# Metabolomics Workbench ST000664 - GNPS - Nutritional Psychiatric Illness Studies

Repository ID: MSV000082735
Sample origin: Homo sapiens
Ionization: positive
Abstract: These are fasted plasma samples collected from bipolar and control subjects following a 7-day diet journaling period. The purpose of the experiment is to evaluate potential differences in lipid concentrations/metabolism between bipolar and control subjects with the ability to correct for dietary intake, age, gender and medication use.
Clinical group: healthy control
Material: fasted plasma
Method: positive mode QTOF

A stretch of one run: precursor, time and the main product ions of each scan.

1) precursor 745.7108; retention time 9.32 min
m/e          abundance
-------------------------
70.065       9
88.078       252
184.077      36
195.030      23
350.201      10
575.507      55
696.596      21
710.582      22
710.595      36
745.703      999

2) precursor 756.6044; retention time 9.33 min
m/e          abundance
-------------------------
337.243      231
355.250      54
360.348      14
397.290      25
416.306      16
696.584      370
714.599      14
756.603      999

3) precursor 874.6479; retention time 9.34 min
m/e          abundance
-------------------------
217.018      473
680.618      999
874.645      811

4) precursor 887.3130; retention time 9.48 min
m/e          abundance
-------------------------
59.063       109
195.036      33
575.502      126
576.509      130
577.512      65
717.598      41
827.509      38
869.731      32
870.714      112
887.320      999

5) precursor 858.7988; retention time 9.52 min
m/e          abundance
-------------------------
184.072      75
195.037      51
547.470      858
549.484      999
573.487      79
575.501      404
585.449      59
599.503      62
823.671      42
841.686      377

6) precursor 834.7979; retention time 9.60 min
m/e          abundance
-------------------------
521.461      38
535.436      31
547.471      174
549.486      173
575.500      999
577.513      72
603.532      296
817.683      52
834.795      248

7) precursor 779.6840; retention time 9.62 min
m/e          abundance
-------------------------
59.063       115
221.048      16
473.330      13
474.325      24
491.336      15
577.504      11
744.621      146
762.630      15
777.161      13
779.681      999

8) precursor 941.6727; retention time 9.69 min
m/e          abundance
-------------------------
195.036      999
577.539      107
578.514      137
597.470      124
604.548      78
621.478      126
861.521      139
924.703      173
924.741      173
924.776      172

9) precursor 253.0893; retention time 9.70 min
m/e          abundance
-------------------------
59.064       414
116.969      621
134.979      65
195.038      999
253.093      103

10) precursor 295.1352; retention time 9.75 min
m/e          abundance
-------------------------
116.969      491
134.979      52
195.036      933
237.083      999
295.133      40

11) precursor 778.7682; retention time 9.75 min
m/e          abundance
-------------------------
479.407      531
481.422      999
505.423      613
507.436      797
519.439      733
533.454      434
535.470      478
561.485      673
575.499      460
743.618      570

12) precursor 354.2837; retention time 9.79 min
m/e          abundance
-------------------------
59.053       171
87.049       44
103.076      646
146.878      32
163.132      121
175.132      418
233.984      50
294.009      56
337.226      128
354.282      999

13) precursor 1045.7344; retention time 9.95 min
m/e          abundance
-------------------------
116.967      50
195.035      983
823.679      49
851.697      163
1045.734     999

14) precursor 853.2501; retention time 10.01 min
m/e          abundance
-------------------------
548.772      800
549.779      477
569.454      101
571.454      85
573.487      93
595.471      74
599.497      83
612.891      317
613.886      257
849.689      999

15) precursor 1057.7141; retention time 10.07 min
m/e          abundance
-------------------------
195.036      834
599.501      169
623.501      101
647.503      62
863.693      205
871.760      70
875.705      247
899.689      188
899.719      123
1057.705     999

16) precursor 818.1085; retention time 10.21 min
m/e          abundance
-------------------------
252.273      239
518.527      999
521.459      157
547.478      264
551.506      185
577.536      165
759.552      244
760.596      163
800.784      340
800.818      222

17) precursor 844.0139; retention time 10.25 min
m/e          abundance
-------------------------
509.459      476
535.467      914
537.484      351
549.489      426
563.509      366
571.461      369
573.475      415
577.534      463
599.490      307
785.581      999

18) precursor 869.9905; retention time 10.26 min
m/e          abundance
-------------------------
524.485      363
549.489      999
551.495      472
571.468      372
573.490      546
575.502      356
597.479      522
599.504      844
853.709      481
855.746      418

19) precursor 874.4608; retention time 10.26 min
m/e          abundance
-------------------------
574.489      299
575.499      625
576.504      999
577.508      688
599.502      273
600.505      758
601.509      596
602.520      196
603.524      164
857.746      492

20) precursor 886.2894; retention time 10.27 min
m/e          abundance
-------------------------
564.508      168
575.502      118
576.506      195
577.505      189
581.832      717
600.500      117
601.508      141
613.893      296
867.835      195
886.289      999

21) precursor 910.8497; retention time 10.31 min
m/e          abundance
-------------------------
563.502      229
589.518      999
611.501      254
612.606      113
613.519      196
623.501      181
625.519      228
637.516      144
892.843      599
893.756      389

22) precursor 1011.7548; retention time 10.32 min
m/e          abundance
-------------------------
116.969      51
195.037      999
877.712      31
904.741      37
929.743      186
1011.755     823

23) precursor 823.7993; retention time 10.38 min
m/e          abundance
-------------------------
522.458      53
523.469      547
524.473      747
549.484      739
550.487      999
551.499      282
552.504      487
577.516      429
578.519      728
806.726      59

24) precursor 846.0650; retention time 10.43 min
m/e          abundance
-------------------------
547.468      412
549.492      999
573.484      696
574.479      158
575.503      535
600.511      171
601.516      368
787.623      166
828.827      160
829.733      255

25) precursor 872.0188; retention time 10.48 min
m/e          abundance
-------------------------
551.495      375
574.482      228
575.502      999
576.499      215
577.510      241
598.485      311
599.499      723
601.515      264
854.737      396
855.741      287

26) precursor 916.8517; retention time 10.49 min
m/e          abundance
-------------------------
59.064       274
611.879      329
612.886      999
613.892      535
614.892      54

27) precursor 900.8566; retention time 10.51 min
m/e          abundance
-------------------------
339.290      77
575.503      158
577.517      350
599.502      377
601.516      999
603.531      733
605.547      117
627.533      405
865.764      116
883.771      582

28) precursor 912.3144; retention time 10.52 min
m/e          abundance
-------------------------
591.532      105
601.516      66
603.532      66
607.852      231
608.858      281
609.865      218
610.870      191
611.877      122
612.884      70
912.311      999

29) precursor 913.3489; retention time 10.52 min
m/e          abundance
-------------------------
591.531      172
592.533      119
608.857      895
609.864      999
610.870      849
611.875      570
612.880      341
613.888      149
894.856      124
895.861      121

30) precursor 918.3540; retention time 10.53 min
m/e          abundance
-------------------------
612.883      199
613.888      999
614.895      203
918.345      832
